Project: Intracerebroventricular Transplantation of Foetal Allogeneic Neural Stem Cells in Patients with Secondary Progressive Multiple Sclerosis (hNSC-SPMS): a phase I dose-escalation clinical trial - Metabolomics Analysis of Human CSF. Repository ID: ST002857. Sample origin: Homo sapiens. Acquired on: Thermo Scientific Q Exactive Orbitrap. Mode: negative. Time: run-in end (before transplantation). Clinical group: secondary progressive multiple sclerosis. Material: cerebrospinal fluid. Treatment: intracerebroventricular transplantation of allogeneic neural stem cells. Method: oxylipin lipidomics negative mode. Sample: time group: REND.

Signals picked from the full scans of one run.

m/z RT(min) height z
507.9593 2.42 3.1e4 -
595.1215 2.42 3.1e4 -
756.0734 2.42 2.8e4 1
269.0341 2.42 2.7e4 -
357.9667 2.42 2.4e4 -
330.9356 2.42 2.3e4 -
411.9498 2.42 2.2e4 -
255.1350 2.42 2.2e4 -
448.0648 2.42 2.2e4 -
339.9559 2.42 2.1e4 -
365.9038 2.43 1.2e5 -
367.9008 2.43 8.2e4 1
371.0662 2.43 7.6e4 -
222.6836 2.43 6.7e4 -
118.9256 2.43 6.6e4 -
447.0643 2.43 3.8e4 -
501.0872 2.43 2.5e4 -
355.0284 2.43 2.3e4 -
216.9663 2.43 2.3e4 -
352.9866 2.43 2.3e4 -
300.0255 2.43 1.4e5 -
301.0234 2.43 1.2e5 -
223.3753 2.43 1.1e5 -
240.0641 2.43 5.9e4 -
367.0139 2.43 3.0e4 -
292.9954 2.43 2.9e4 -
281.9501 2.43 2.2e4 -
405.9253 2.43 2.1e4 -
419.0512 2.43 2.0e4 -
243.0416 2.44 4.9e4 -
353.0139 2.44 3.5e4 -
391.0221 2.44 3.5e4 -
244.0489 2.44 3.2e4 -
263.0087 2.44 2.6e4 -
270.0788 2.45 1.8e5 1
222.6788 2.45 6.5e4 -
403.1975 2.45 2.5e4 -
194.0487 2.45 2.2e4 -
335.9167 2.45 2.3e4 -
242.9434 2.46 6.2e4 -
156.9983 2.46 3.6e4 -
327.9742 2.46 3.6e4 -
355.9692 2.46 2.1e4 -
201.1127 2.47 1.5e5 1
297.2438 2.47 3.4e4 -
223.0945 2.47 2.6e4 -
164.9303 2.47 2.1e4 -
301.0060 2.48 1.6e5 -
302.0052 2.48 2.9e4 -
282.9950 2.48 2.6e4 -
303.0030 2.48 2.1e4 -
285.0898 2.49 3.8e4 -
583.2568 2.49 7.2e4 1
228.1603 2.50 1.7e5 1
159.1018 2.50 1.2e5 -
118.9256 2.50 6.5e4 -
375.0248 2.50 2.2e4 -
368.0688 2.53 2.4e5 1
300.0257 2.53 1.0e5 -
164.0040 2.53 8.2e4 -
301.0234 2.53 7.9e4 -
229.0539 2.53 7.3e4 -
226.9971 2.53 3.4e4 -
436.0563 2.53 3.3e4 -
367.0141 2.53 2.5e4 -
353.0138 2.53 2.2e4 -
253.9551 2.55 4.2e4 -
183.9122 2.55 2.0e4 -
409.2235 2.57 2.5e4 -
237.0439 2.58 3.1e4 -
359.1504 2.58 2.5e4 -
225.9153 2.58 2.3e4 -
235.9260 2.59 7.3e4 -
417.2134 2.59 3.8e4 -
104.9266 2.59 2.1e4 -
206.9723 2.60 3.4e4 -
411.2392 2.60 5.9e4 -
205.9879 2.60 2.0e4 -
487.2552 2.62 5.1e4 1
287.1505 2.62 2.6e4 -
303.9889 2.63 1.4e5 -
181.8968 2.63 2.3e4 -
367.1587 2.64 8.3e4 1
118.9256 2.64 6.0e4 -
271.1554 2.64 5.4e4 -
211.0460 2.65 2.1e5 -
168.9986 2.65 1.3e5 -
277.0159 2.65 3.9e4 -
216.1238 2.65 3.6e4 -
289.0413 2.65 3.2e4 -
213.0254 2.65 2.5e4 -
287.0447 2.66 3.1e5 -
242.0378 2.66 2.3e5 1
243.0357 2.66 1.8e5 -
151.9875 2.66 6.7e4 -
371.1900 2.66 6.5e4 1
288.0439 2.66 4.6e4 -
343.9620 2.66 3.8e4 -
152.9847 2.66 3.6e4 -
385.9618 2.66 3.5e4 -
